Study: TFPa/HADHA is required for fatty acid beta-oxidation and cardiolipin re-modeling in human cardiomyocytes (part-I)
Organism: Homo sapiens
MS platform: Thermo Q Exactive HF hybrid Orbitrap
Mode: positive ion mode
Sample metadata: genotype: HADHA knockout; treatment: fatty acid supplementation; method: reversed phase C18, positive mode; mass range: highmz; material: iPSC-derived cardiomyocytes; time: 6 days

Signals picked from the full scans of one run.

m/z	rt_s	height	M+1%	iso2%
1461.9120	530	1.1e5	85	-
1417.9880	530	7.7e4	-	-
1487.4042	530	6.7e4	-	-
1690.8009	530	6.5e4	82	101
1649.8191	530	5.5e4	74	-
1579.8638	530	5.5e4	-	-
1442.1542	530	5.5e4	-	-
1673.8207	530	4.9e4	-	-
1286.8623	530	4.7e4	75	-
1441.1942	530	4.4e4	78	-
1551.3887	530	4.4e4	236	-
1647.8106	530	4.1e4	76	-
1590.3555	530	4.0e4	194	-
1559.9009	530	3.9e4	-	-
1619.3249	530	3.9e4	97	96
1580.3587	530	3.8e4	-	-
1675.8202	530	3.6e4	-	-
1528.4282	531	9.3e4	94	-
1500.9032	531	7.6e4	-	-
1634.8441	531	6.9e4	107	-
1604.3630	531	5.4e4	123	-
1558.4029	531	5.2e4	159	-
1508.3966	531	3.6e4	172	-
1492.4292	531	4.3e5	54	-
1480.9362	531	2.9e5	138	-
1503.9179	531	2.8e5	90	-
1531.8931	531	1.2e5	113	-
1631.8389	531	1.0e5	-	-
1500.4103	531	9.9e4	93	-
1600.8975	531	7.4e4	-	-
1595.8553	531	5.3e4	-	-
1560.8763	531	5.1e4	134	-
1498.4024	531	5.0e4	-	-
1588.3720	531	4.5e4	-	-
1555.8863	531	3.9e4	-	-
1539.3864	532	4.0e4	104	-
1632.3342	532	3.7e4	-	-
1553.3840	532	4.6e4	-	-
1524.4064	532	7.1e4	-	-
1527.9132	532	5.8e4	-	-
1509.9117	533	2.7e5	-	-
1502.0089	533	1.7e5	-	-
1489.4195	533	1.0e5	-	-
1583.9048	533	9.6e4	-	-
1511.0587	533	6.7e4	77	-
1525.8796	533	6.2e4	-	-
1517.0211	533	3.6e5	90	48
1454.9957	533	3.4e5	34	-
1450.1868	533	3.3e5	91	-
1472.1714	533	2.3e5	-	-
1497.0442	533	1.9e5	-	-
1539.0889	533	1.8e5	38	-
1482.9457	533	1.7e5	-	-
1787.2249	533	1.4e5	-	-
1450.2512	533	1.3e5	-	-
1431.9637	533	1.3e5	78	-
1467.2796	533	1.1e5	-	-
1452.0886	533	1.1e5	-	-
1555.4085	533	4.4e4	-	-
1543.0326	533	4.1e4	-	-
1523.4013	533	3.8e4	-	-
1553.1038	533	1.2e5	-	-
1480.4423	533	1.9e5	-	-
1484.9507	533	9.7e4	-	-
1470.4421	533	9.4e4	-	-
1473.1744	534	2.4e5	53	-
1786.2206	534	1.4e5	-	-
1509.0453	534	7.2e4	51	-
1544.0359	534	6.6e4	-	-
1522.8864	534	5.7e4	-	-
1513.9198	534	3.3e5	-	-
1468.2193	534	3.3e5	-	-
1483.4497	534	2.7e5	55	-
1491.4282	534	2.6e5	-	-
1551.0951	534	2.5e5	88	-
1514.4211	534	2.4e5	-	-
1501.9110	534	1.7e5	-	-
1525.8910	534	1.4e5	-	-
1547.8863	534	1.1e5	-	-
1568.8716	534	1.0e5	-	-
1788.2239	534	1.0e5	-	-
1511.4080	534	1.0e5	182	-
1522.4062	534	9.9e4	-	-
1433.9677	534	9.2e4	-	-
1523.0685	534	8.8e4	72	83
1527.0105	534	8.2e4	-	-
1498.4130	534	7.9e4	-	-
1498.0492	534	6.5e4	-	-
1478.4255	534	3.9e4	-	-
1508.9069	534	3.8e4	-	-
1570.8713	535	8.7e4	-	-
1509.9089	536	4.1e5	89	-
1502.4257	536	3.5e5	115	-
1451.0778	536	2.9e5	-	-
1450.1414	536	2.9e5	-	-
1468.1727	536	2.8e5	-	-
1467.2174	536	2.4e5	-	-
1544.8991	536	2.2e5	157	-
1472.1243	536	2.1e5	-	-
1633.8422	536	2.1e5	-	-
1574.3841	536	2.1e5	95	72
1483.9520	536	1.9e5	-	-
1520.8908	536	1.7e5	57	-
1514.9326	536	1.6e5	-	-
1542.3972	536	1.4e5	105	-
1521.4017	536	1.4e5	-	-
1531.8992	536	1.3e5	-	-
1524.4121	536	1.2e5	48	-
1567.8667	536	1.1e5	92	64
1469.1092	536	1.1e5	-	-
1509.4062	536	1.1e5	98	69
1469.2220	536	1.0e5	-	-
1524.9050	536	1.0e5	-	-
1592.8627	536	9.6e4	-	-
1603.3608	536	9.3e4	120	-
1584.3823	536	8.6e4	-	-
1499.4171	536	8.1e4	-	-
1563.8862	536	8.0e4	100	-
1689.7975	536	7.7e4	104	-
1551.3915	536	7.6e4	-	-
1571.3729	536	7.5e4	145	-
1599.8724	536	7.5e4	-	-
1565.9014	536	7.5e4	-	-
1632.3413	536	7.4e4	-	-
1467.2774	536	7.1e4	-	-
1552.8916	536	7.1e4	94	-
1473.2393	536	7.0e4	-	-
1433.9481	536	7.0e4	-	-
1549.3789	536	6.1e4	-	-
1580.3670	536	5.5e4	117	-
1512.9158	536	2.2e5	143	-
1631.8409	536	1.6e5	-	-
1583.9076	536	1.6e5	70	39
1605.3676	536	9.8e4	-	-
1614.8823	536	8.5e4	-	-
1533.3953	536	7.7e4	-	-
1630.8453	536	5.8e4	-	-
1587.8836	536	8.2e4	-	-
1555.9024	536	8.0e4	-	-
1656.8450	536	6.8e4	-	-
1561.3739	536	6.4e4	63	99
1602.3583	536	4.6e4	-	-
1527.8921	537	4.5e4	-	-
1634.8446	537	1.7e5	-	-
1613.8833	537	1.1e5	-	-
1412.9667	537	8.0e4	-	-
1600.3677	537	7.2e4	-	-
1565.3973	537	6.5e4	-	-
1566.8962	537	5.7e4	-	-
1552.3908	537	5.3e4	118	-
1628.8383	537	4.8e4	-	-
1591.3572	537	4.8e4	110	-
1676.8318	537	4.5e4	-	-
1607.8464	537	4.5e4	-	-
1638.8594	537	4.3e4	-	-
1479.4153	537	3.7e4	-	-
1604.8646	537	1.0e5	-	-
1633.3438	537	7.7e4	66	-
1618.3706	537	7.1e4	-	-
1429.9923	537	5.9e4	40	-
1512.4134	537	4.4e4	-	-
1560.8584	537	3.9e4	-	-
1646.3402	537	3.7e4	-	-
1515.4345	537	1.0e5	-	-
1589.8671	537	9.9e4	-	-
1636.8652	537	8.1e4	-	-
1579.8896	537	7.6e4	-	-
1562.8813	537	7.1e4	-	-
1534.9071	537	7.1e4	-	-
1523.9018	537	5.7e4	-	-
1585.8969	537	5.4e4	-	-
1609.8427	537	4.9e4	82	90
1623.8554	537	3.7e4	-	-
1604.3651	538	1.2e5	-	-
1691.7960	538	8.1e4	87	80
1525.9153	538	7.6e4	-	-
1434.9474	538	5.8e4	57	-
1675.8278	538	5.3e4	-	-
1568.4119	538	5.1e4	-	-
1663.3245	538	5.1e4	-	-
1632.8438	538	1.7e5	-	-
1523.4158	538	6.7e4	-	-
1629.8525	538	6.5e4	-	-
1596.8844	538	6.4e4	-	-
1556.9007	538	5.7e4	-	-
1606.3768	538	5.4e4	-	-
1653.8311	538	5.1e4	-	-
1570.3883	538	4.1e4	-	-
1555.4047	538	6.6e4	94	43
1625.8354	538	4.6e4	83	-
1584.9160	538	9.4e4	81	-
1616.3697	538	8.7e4	108	-
1641.8729	538	5.9e4	134	-
1688.8320	538	4.8e4	-	-
1612.8508	538	4.2e4	-	-
1507.4507	539	4.3e5	55	16
1615.8747	539	1.1e5	100	75
1601.4028	539	8.0e4	79	-
1593.8752	539	8.0e4	-	-
1586.8919	539	7.9e4	146	-
